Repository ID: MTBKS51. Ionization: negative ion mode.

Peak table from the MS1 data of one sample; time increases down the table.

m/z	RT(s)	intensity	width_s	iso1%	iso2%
102.948	691	1.8e1	2	-	-
138.872	692	1.7e1	3	-	-
339.207	692	1.0e1	5	-	-
406.272	693	1.4e1	5	-	-
207.839	693	9.1e0	5	-	-
157.870	693	7.6e0	4	-	-
103.921	693	6.3e0	4	-	-
146.941	694	7.8e0	4	-	-
485.287	695	2.1e1	7	-	-
140.872	695	8.0e0	6	-	-
102.948	695	1.5e1	3	-	-
195.808	696	5.3e1	4	-	-
138.875	696	2.0e1	5	-	-
112.985	696	9.5e0	6	-	-
298.150	696	6.1e0	9	-	-
349.239	696	1.0e1	5	-	-
208.827	697	8.1e0	4	-	-
100.931	697	1.9e1	4	-	-
173.873	697	6.1e0	3	-	-
266.158	698	1.5e1	3	-	-
325.188	698	1.3e1	5	-	-
339.200	699	1.4e1	3	-	-
314.729	699	9.1e0	3	-	-
161.851	699	6.1e0	5	-	-
126.883	699	8.1e0	7	-	-
485.279	700	2.3e1	10	-	-
114.933	700	7.4e0	9	-	-
136.874	700	2.8e1	8	-	-
159.867	700	1.4e1	4	-	-
103.919	700	1.0e1	5	-	-
134.988	700	6.5e0	3	-	-
168.836	701	6.4e1	23	-	-
127.871	701	3.1e1	12	-	-
407.269	701	9.1e0	4	-	-
164.839	702	2.7e1	17	-	-
125.923	702	8.6e0	3	-	-
179.838	703	6.5e0	3	-	-
485.276	703	2.3e1	5	-	-
118.897	704	7.1e0	6	-	-
100.931	705	2.1e1	10	-	-
140.869	705	1.3e1	4	-	-
145.927	705	8.7e0	3	-	-
183.011	706	7.1e0	4	-	-
125.874	706	3.7e1	31	-	-
176.832	706	1.7e1	5	-	-
126.878	706	9.1e0	3	-	-
201.804	707	1.0e1	6	-	-
118.930	707	8.1e0	7	-	-
135.906	708	1.0e1	9	-	-
158.843	708	6.1e0	5	-	-
112.987	708	7.3e0	6	-	-
177.847	709	9.3e0	5	-	-
144.911	709	7.7e0	3	-	-
405.271	710	5.6e1	5	29	-
178.869	710	9.1e0	6	-	-
114.951	710	8.3e0	5	-	-
174.831	711	4.6e1	12	-	-
127.874	711	2.4e1	7	-	-
102.946	712	1.9e1	6	-	-
114.936	712	8.1e0	9	-	-
173.831	712	7.1e0	7	-	-
325.172	712	6.8e0	5	-	-
103.920	712	6.4e0	4	-	-
326.750	712	6.1e0	4	-	-
321.213	712	1.0e1	3	-	-
199.805	713	4.5e1	25	-	-
143.863	713	1.1e1	3	-	-
124.890	713	6.1e0	6	-	-
195.812	713	5.8e1	3	-	-
159.875	713	1.3e1	4	-	-
177.844	713	8.1e0	7	-	-
178.975	713	8.1e0	5	-	-
207.827	713	7.1e0	4	-	-
293.168	713	7.1e0	4	-	-
146.935	713	7.0e0	6	-	-
161.869	714	1.3e1	7	-	-
134.991	714	7.1e0	6	-	-
127.871	715	2.6e1	12	-	-
265.148	715	1.9e1	5	-	-
163.856	715	1.0e1	5	-	-
103.922	716	9.2e0	2	-	-
137.007	716	2.4e1	6	-	-
316.739	716	8.1e0	5	-	-
114.938	717	9.9e0	3	-	-
145.932	717	9.1e0	6	-	-
407.264	717	1.2e1	7	-	-
311.171	718	1.7e1	8	-	-
195.812	719	5.8e1	9	-	-
171.838	719	7.1e0	5	-	-
195.809	720	5.7e1	6	-	-
406.275	720	2.0e1	3	-	-
297.156	720	1.2e1	5	-	-
112.987	720	1.1e1	4	-	-
183.012	720	1.0e1	8	-	-
104.913	720	6.1e0	6	-	-
102.948	720	1.9e1	8	-	-
442.186	720	1.4e1	5	-	-
115.920	721	4.2e1	20	-	-
143.869	721	1.1e1	6	-	-
161.865	721	1.0e1	5	-	-
405.265	722	6.7e1	9	-	-
137.010	723	2.8e1	7	-	-
201.803	723	1.0e1	4	-	-
669.504	723	9.1e0	4	-	-
126.882	724	9.0e0	5	-	-
134.986	724	7.6e0	13	-	-
122.887	724	6.4e0	5	-	-
101.937	724	6.1e0	7	-	-
117.925	724	1.5e1	4	-	-
249.151	724	8.1e0	5	-	-
573.432	724	6.1e0	8	-	-
683.517	725	7.8e0	5	-	-
485.277	726	3.1e1	4	-	-
145.936	726	7.1e0	3	-	-
112.983	726	1.3e1	12	-	-
135.900	726	1.2e1	7	-	-
153.872	726	9.1e0	4	-	-
160.842	727	6.8e1	63	-	-
102.942	727	2.1e1	6	-	-
164.840	727	2.1e1	6	-	-
176.829	727	1.5e1	6	-	-
381.237	727	1.4e1	5	-	-
405.267	728	7.0e1	4	30	-
199.806	728	4.7e1	10	-	-
140.867	728	9.9e0	10	-	-
572.448	728	8.1e0	4	-	-
137.007	728	2.8e1	5	-	-
318.729	728	1.2e1	5	-	-
486.274	728	9.1e0	5	-	-
159.867	729	1.5e1	6	-	-
171.830	729	8.1e0	10	-	-
183.018	729	6.1e0	3	-	-
100.932	729	2.1e1	7	-	-
145.932	729	6.1e0	5	-	-
293.179	730	1.3e1	5	-	-
683.494	730	8.5e0	3	-	-
174.826	731	4.4e1	4	-	-
164.837	731	1.8e1	6	-	-
122.890	731	6.1e0	4	-	-
136.876	731	4.8e1	6	-	-
174.828	731	4.5e1	16	-	-
572.427	731	1.4e1	4	-	-
157.864	731	7.1e0	10	-	-
112.987	731	6.1e0	5	-	-
195.812	732	7.0e1	13	-	-
316.727	732	1.0e1	7	-	-
405.264	732	6.2e1	7	33	-
138.871	732	2.7e1	15	-	-
180.866	732	1.7e1	4	-	-
263.169	732	6.1e0	4	-	-
209.835	732	6.0e0	6	-	-
349.241	733	9.0e0	5	-	-
101.941	733	8.1e0	7	-	-
127.872	733	2.6e1	15	-	-
117.927	733	1.7e1	4	-	-
125.909	733	6.1e0	4	-	-
125.873	734	3.0e1	7	-	-
406.271	734	2.2e1	7	-	-
102.947	734	1.8e1	15	-	-
183.010	734	1.0e1	5	-	-
174.832	735	4.3e1	5	-	-
136.874	735	3.7e1	5	-	-
485.275	735	3.2e1	7	-	-
187.869	735	6.1e0	6	-	-
321.212	735	1.3e1	4	-	-
182.852	735	7.1e0	3	-	-
117.929	736	1.9e1	14	-	-
173.824	736	7.1e0	4	-	-
297.237	736	8.1e0	5	-	-
134.984	736	6.1e0	7	-	-
138.870	737	2.3e1	7	-	-
118.995	737	6.1e0	3	-	-
309.181	737	1.4e1	5	-	-
339.202	737	1.3e1	6	-	-
199.804	738	4.2e1	20	-	-
164.838	738	1.8e1	6	-	-
129.869	739	8.1e0	6	-	-
312.174	739	7.0e0	7	-	-
100.927	739	2.6e1	4	-	-
314.736	740	1.4e1	8	-	-
470.209	740	1.1e1	5	-	-
118.900	740	6.8e0	8	-	-
249.151	741	1.8e1	6	-	-
138.874	742	2.5e1	5	-	-
114.935	742	1.0e1	9	-	-
140.867	742	8.9e0	5	-	-
104.910	742	7.4e0	5	-	-
159.864	743	1.0e1	3	-	-
263.163	743	7.1e0	5	-	-
325.183	744	1.7e1	7	-	-
183.011	744	1.0e1	6	-	-
144.904	744	6.1e0	3	-	-
135.896	744	6.1e0	3	-	-
102.949	745	1.8e1	9	-	-
102.919	745	9.1e0	4	-	-
162.986	745	8.1e0	5	-	-
155.866	745	6.1e0	5	-	-
368.967	745	6.1e0	4	-	-
146.938	745	1.1e1	7	-	-
161.863	746	1.4e1	4	-	-
